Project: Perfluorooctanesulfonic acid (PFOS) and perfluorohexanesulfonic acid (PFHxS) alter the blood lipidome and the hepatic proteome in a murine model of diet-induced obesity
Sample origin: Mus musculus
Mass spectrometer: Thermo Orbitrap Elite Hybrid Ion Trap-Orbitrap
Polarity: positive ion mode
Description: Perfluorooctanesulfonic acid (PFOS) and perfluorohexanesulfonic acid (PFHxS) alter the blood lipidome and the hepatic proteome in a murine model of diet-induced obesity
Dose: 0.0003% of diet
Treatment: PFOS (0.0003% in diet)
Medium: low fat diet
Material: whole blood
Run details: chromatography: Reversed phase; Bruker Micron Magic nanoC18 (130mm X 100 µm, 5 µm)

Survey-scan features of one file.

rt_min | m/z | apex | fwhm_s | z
33.29 | 479.298 | 2.5e3 | 58 | -
33.29 | 435.272 | 1.8e3 | 192 | -
33.29 | 461.251 | 1.6e3 | 89 | -
33.29 | 479.261 | 1.5e3 | 135 | -
33.29 | 575.318 | 1.5e3 | 88 | -
33.29 | 647.390 | 1.5e3 | 76 | 2
33.29 | 696.420 | 1.2e3 | 34 | -
33.29 | 702.408 | 1.2e3 | 22 | -
33.31 | 576.329 | 2.0e3 | 137 | -
33.31 | 655.903 | 1.9e3 | 192 | 2
33.31 | 577.334 | 1.7e3 | 115 | -
33.31 | 746.967 | 1.6e3 | 96 | -
33.31 | 467.262 | 1.2e3 | 93 | -
33.31 | 465.246 | 1.1e3 | 34 | -
33.31 | 787.524 | 1.0e3 | 25 | -
33.31 | 591.313 | 1.0e3 | 105 | -
33.35 | 469.099 | 1.2e4 | 301 | 1
33.35 | 680.394 | 1.6e3 | 36 | -
33.35 | 561.339 | 1.3e3 | 47 | -
33.35 | 387.098 | 1.2e3 | 54 | -
33.35 | 625.378 | 1.2e3 | 89 | -
33.35 | 594.340 | 1.1e3 | 29 | -
33.35 | 491.035 | 1.1e3 | 26 | -
33.37 | 380.200 | 7.6e3 | 9 | -
33.37 | 401.214 | 2.3e3 | 16 | -
33.37 | 402.182 | 2.2e3 | 8 | -
33.37 | 501.282 | 9.7e2 | 24 | -
33.37 | 350.202 | 9.4e2 | 10 | -
33.37 | 711.955 | 9.3e2 | 33 | -
33.40 | 475.266 | 3.0e3 | 113 | -
33.40 | 367.173 | 3.0e3 | 108 | -
33.40 | 636.398 | 2.5e3 | 201 | 2
33.40 | 558.317 | 1.8e3 | 163 | -
33.40 | 754.978 | 1.6e3 | 141 | -
33.40 | 519.234 | 1.6e3 | 16 | -
33.40 | 405.225 | 1.6e3 | 22 | -
33.40 | 433.219 | 1.4e3 | 102 | -
33.40 | 449.096 | 9.9e2 | 33 | -
33.43 | 357.072 | 1.4e4 | 37 | -
33.43 | 469.328 | 2.7e3 | 132 | -
33.43 | 383.204 | 2.6e3 | 141 | -
33.43 | 377.193 | 2.2e3 | 111 | -
33.43 | 351.142 | 1.7e3 | 77 | -
33.43 | 437.214 | 1.3e3 | 101 | -
33.43 | 634.451 | 1.1e3 | 24 | -
33.43 | 399.046 | 1.0e3 | 16 | -
33.49 | 441.297 | 7.5e3 | 95 | 1
33.49 | 419.240 | 5.2e3 | 86 | 1
33.49 | 373.198 | 4.7e3 | 115 | -
33.49 | 350.987 | 2.4e3 | 74 | -
33.49 | 421.329 | 2.0e3 | 108 | -
33.49 | 381.022 | 1.8e3 | 89 | -
33.49 | 405.188 | 1.5e3 | 75 | -
33.49 | 658.381 | 1.2e3 | 47 | -
33.55 | 375.214 | 2.6e4 | 28 | -
33.55 | 425.287 | 1.2e4 | 159 | -
33.55 | 431.261 | 6.9e3 | 20 | -
33.55 | 357.203 | 5.7e3 | 101 | -
33.55 | 363.177 | 3.9e3 | 108 | -
33.55 | 377.258 | 3.5e3 | 20 | -
33.55 | 365.157 | 2.8e3 | 108 | -
33.55 | 367.209 | 2.5e3 | 141 | -
33.55 | 353.157 | 1.9e3 | 99 | -
33.55 | 415.273 | 1.8e3 | 83 | -
33.55 | 614.888 | 1.5e3 | 129 | -
33.55 | 413.058 | 1.4e3 | 50 | -
33.55 | 366.197 | 1.3e3 | 43 | -
33.55 | 409.256 | 1.2e3 | 64 | -
33.55 | 598.487 | 1.2e3 | 31 | -
33.55 | 691.919 | 1.1e3 | 71 | -
33.55 | 507.256 | 1.0e3 | 31 | -
33.63 | 377.230 | 1.2e4 | 47 | -
33.63 | 359.240 | 3.6e3 | 124 | -
33.63 | 417.261 | 2.8e3 | 165 | -
33.63 | 503.318 | 1.7e3 | 23 | -
33.63 | 363.141 | 1.5e3 | 65 | -
33.63 | 551.017 | 1.1e3 | 75 | -
33.66 | 475.018 | 3.5e3 | 78 | -
33.66 | 401.036 | 2.5e3 | 64 | -
33.66 | 644.912 | 2.5e3 | 135 | -
33.66 | 741.477 | 2.1e3 | 73 | -
33.66 | 711.453 | 1.9e3 | 184 | -
33.66 | 697.451 | 1.9e3 | 162 | 2
33.66 | 400.020 | 1.8e3 | 30 | -
33.66 | 746.464 | 1.7e3 | 140 | -
33.66 | 638.895 | 1.4e3 | 104 | -
33.66 | 702.498 | 1.3e3 | 49 | -
33.66 | 395.304 | 1.3e3 | 24 | -
33.66 | 394.083 | 1.2e3 | 37 | -
33.66 | 382.044 | 1.1e3 | 63 | -
33.73 | 503.134 | 3.3e3 | 18 | -
33.73 | 732.964 | 1.9e3 | 157 | -
33.73 | 415.245 | 1.7e3 | 193 | -
33.73 | 397.183 | 1.5e3 | 86 | -
33.73 | 455.182 | 1.4e3 | 13 | -
33.73 | 351.251 | 1.3e3 | 36 | -
33.73 | 600.887 | 1.1e3 | 70 | -
33.76 | 476.192 | 2.8e3 | 44 | -
33.76 | 361.162 | 1.8e3 | 74 | -
33.76 | 389.171 | 1.5e3 | 11 | -
